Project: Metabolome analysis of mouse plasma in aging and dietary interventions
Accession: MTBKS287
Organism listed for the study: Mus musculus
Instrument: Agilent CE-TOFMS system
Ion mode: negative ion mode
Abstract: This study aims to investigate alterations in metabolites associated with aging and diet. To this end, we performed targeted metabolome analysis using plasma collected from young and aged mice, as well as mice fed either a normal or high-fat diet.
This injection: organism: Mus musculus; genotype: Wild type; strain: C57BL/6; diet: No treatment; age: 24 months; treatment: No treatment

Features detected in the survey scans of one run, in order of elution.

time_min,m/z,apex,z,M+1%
10.18,60.369,4.7e3,-,-
10.18,165.019,4.3e3,-,-
10.18,121.278,1.9e3,-,-
10.18,682.026,1.8e3,-,-
10.19,92.162,8.8e3,-,-
10.19,104.000,3.2e3,-,-
10.19,118.692,1.7e3,-,-
10.19,62.066,1.4e3,-,-
10.20,60.121,8.7e3,-,-
10.20,59.891,8.1e3,-,-
10.20,152.059,1.7e3,-,-
10.20,92.615,1.6e3,-,-
10.22,120.395,4.4e3,-,-
10.22,94.018,4.1e3,-,-
10.22,118.147,2.0e3,-,-
10.22,121.355,1.9e3,-,-
10.23,60.202,6.9e3,-,-
10.23,92.526,1.8e3,-,-
10.24,118.286,1.8e3,-,-
10.25,119.777,9.2e3,-,-
10.25,219.007,5.8e3,-,-
10.25,120.306,5.0e3,-,-
10.25,121.804,1.4e3,-,-
10.26,99.007,7.3e3,-,-
10.26,60.337,5.3e3,-,-
10.26,58.900,4.0e3,-,-
10.26,113.025,2.5e3,-,-
10.26,92.492,2.1e3,-,-
10.26,118.933,1.7e3,-,-
10.26,391.033,1.5e3,-,-
10.27,92.447,2.3e3,-,-
10.29,60.704,3.1e3,-,-
10.31,94.016,4.5e3,-,-
10.31,118.755,1.6e3,-,-
10.32,60.288,5.3e3,-,-
10.32,60.378,4.8e3,-,-
10.32,58.731,4.1e3,-,-
10.32,61.509,1.8e3,-,-
10.32,155.004,1.6e3,-,-
10.33,120.274,5.2e3,-,-
10.33,123.990,1.8e3,-,-
10.34,115.006,2.6e3,-,-
10.34,60.963,2.4e3,-,-
10.34,118.198,2.1e3,-,-
10.34,150.048,1.6e3,-,-
10.35,58.704,4.0e3,-,-
10.36,92.269,3.6e3,-,-
10.36,60.863,2.8e3,-,-
10.36,92.660,1.4e3,-,-
10.36,89.025,1.4e3,-,-
10.37,120.984,2.3e3,-,-
10.38,60.138,9.0e3,-,-
10.38,122.036,2.4e3,-,-
10.38,118.476,1.9e3,-,-
10.38,152.064,1.7e3,-,-
10.38,121.509,1.6e3,-,-
10.38,121.894,1.4e3,-,-
10.39,92.358,2.9e3,-,-
10.41,123.993,1.9e3,-,-
10.41,61.504,1.7e3,-,-
10.42,60.166,6.8e3,-,-
10.42,58.624,3.9e3,-,-
10.42,58.580,3.3e3,-,-
10.43,144.996,2.4e3,-,-
10.43,92.448,2.3e3,-,-
10.44,60.763,3.1e3,-,-
10.44,121.483,1.8e3,-,-
10.44,121.522,1.7e3,-,-
10.45,59.922,7.7e3,-,-
10.45,120.639,3.1e3,-,-
10.45,118.021,1.7e3,-,-
10.45,118.805,1.7e3,-,-
10.46,120.786,2.8e3,-,-
10.47,92.219,4.3e3,-,-
10.47,120.984,2.3e3,-,-
10.48,119.764,9.2e3,-,-
10.48,60.591,3.4e3,-,-
10.48,61.108,3.2e3,-,-
10.48,61.628,1.5e3,-,-
10.49,92.247,4.0e3,-,-
10.51,92.191,4.8e3,-,-
10.51,92.722,1.3e3,-,-
10.52,92.464,2.4e3,-,-
10.53,123.990,1.7e3,-,-
10.54,61.902,1.4e3,-,-
10.55,60.184,6.7e3,-,-
10.56,59.914,7.6e3,-,-
10.56,145.003,3.9e3,-,-
10.57,119.777,9.5e3,-,-
10.57,121.457,1.9e3,-,-
10.57,106.021,1.9e3,-,-
10.57,118.857,1.4e3,-,-
10.61,72.994,1.5e3,-,-
10.61,61.911,1.4e3,-,-
10.62,120.173,7.0e3,-,-
10.62,58.847,3.9e3,-,-
10.63,120.626,3.3e3,-,-
10.63,120.741,3.0e3,-,-
10.63,73.030,1.9e3,-,-
10.63,118.540,1.7e3,-,-
10.64,60.695,3.2e3,-,-
10.65,120.357,4.5e3,-,-
10.65,118.337,1.8e3,-,-
10.66,58.967,4.4e3,-,-
10.66,58.550,2.9e3,-,-
10.67,61.094,2.9e3,-,-
10.68,61.792,1.4e3,-,-
10.69,120.434,4.2e3,-,-
10.69,194.984,3.0e3,-,-
10.69,137.047,2.0e3,-,-
10.72,118.933,1.7e3,-,-
10.72,118.641,1.7e3,-,-
10.72,106.021,1.6e3,-,-
10.72,62.085,1.4e3,-,-
10.73,144.996,2.3e3,-,-
10.73,150.048,1.6e3,-,-
10.74,58.731,4.2e3,-,-
10.74,61.090,3.2e3,-,-
10.74,58.523,2.5e3,-,-
10.74,61.217,2.3e3,-,-
10.74,123.993,1.9e3,-,-
10.74,121.406,1.7e3,-,-
10.75,92.448,2.4e3,-,-
10.75,118.400,1.9e3,-,-
10.76,61.724,1.4e3,-,-
10.77,117.984,1.5e3,-,-
10.78,60.555,3.6e3,-,-
10.78,120.741,2.9e3,-,-
10.78,60.817,2.9e3,-,-
10.82,60.899,2.8e3,-,-
10.82,94.988,2.3e3,-,-
10.82,91.037,1.7e3,-,-
10.83,94.992,2.4e3,-,-
10.83,118.907,1.5e3,-,-
10.86,194.989,2.5e3,-,-
10.87,117.959,1.4e3,-,-
10.88,65.998,1.6e3,-,-
10.88,129.018,1.5e3,-,-
10.90,119.879,7.4e3,-,-
10.90,118.400,1.8e3,-,-
10.90,89.028,1.4e3,-,-
10.91,682.021,1.6e3,-,-
10.93,144.996,2.0e3,-,-
10.94,60.166,6.7e3,-,-
10.94,60.546,3.8e3,-,-
10.94,61.705,1.5e3,-,-
10.95,92.162,5.7e3,-,-
10.96,152.059,1.9e3,-,-
10.96,118.017,1.9e3,-,-
10.96,61.957,1.4e3,-,-
10.97,60.184,6.8e3,-,-
10.97,60.537,3.8e3,-,-
10.97,118.616,1.7e3,-,-
10.98,121.207,2.3e3,-,-
10.98,91.038,2.1e3,-,-
10.98,118.381,1.9e3,-,-
10.98,77.022,1.5e3,-,-
11.00,120.173,7.2e3,-,-
11.00,60.718,2.9e3,-,-
11.00,144.991,2.2e3,-,-
11.00,294.982,2.1e3,-,-
11.01,121.547,1.6e3,-,-
11.01,121.753,1.4e3,-,-
11.01,121.984,1.3e3,-,-
11.02,75.980,2.6e3,-,-
11.03,59.891,8.3e3,-,-
11.03,92.336,3.1e3,-,-
11.03,121.252,2.1e3,-,-
11.05,61.263,2.2e3,-,-
11.06,118.103,2.0e3,-,-
11.07,61.500,1.7e3,-,-
11.07,118.641,1.6e3,-,-
11.08,144.996,2.4e3,-,-
11.08,106.021,1.9e3,-,-
11.08,123.993,1.9e3,-,-
11.10,60.786,2.9e3,-,-
11.10,121.458,1.9e3,-,-
11.10,121.624,1.5e3,-,-
11.11,60.202,6.5e3,-,-
11.11,61.395,2.0e3,-,-
11.12,119.898,7.1e3,-,-
11.12,152.059,1.6e3,-,-
11.12,61.586,1.6e3,-,-
11.12,344.977,1.4e3,-,-
11.13,62.028,2.5e3,-,-
11.13,118.717,1.6e3,-,-
11.14,92.302,3.5e3,-,-
11.14,121.136,2.8e3,-,-
11.14,194.984,2.7e3,-,-
11.14,118.356,1.9e3,-,-
11.14,118.432,1.8e3,-,-
11.14,61.655,1.7e3,-,-
11.15,682.030,1.4e3,-,-
11.16,120.433,4.2e3,-,-
11.16,118.793,1.6e3,-,-
11.17,61.358,2.0e3,-,-
11.18,122.125,1.3e3,-,-
11.20,94.018,4.4e3,-,-
11.20,60.500,4.1e3,-,-
11.21,60.795,2.8e3,-,-
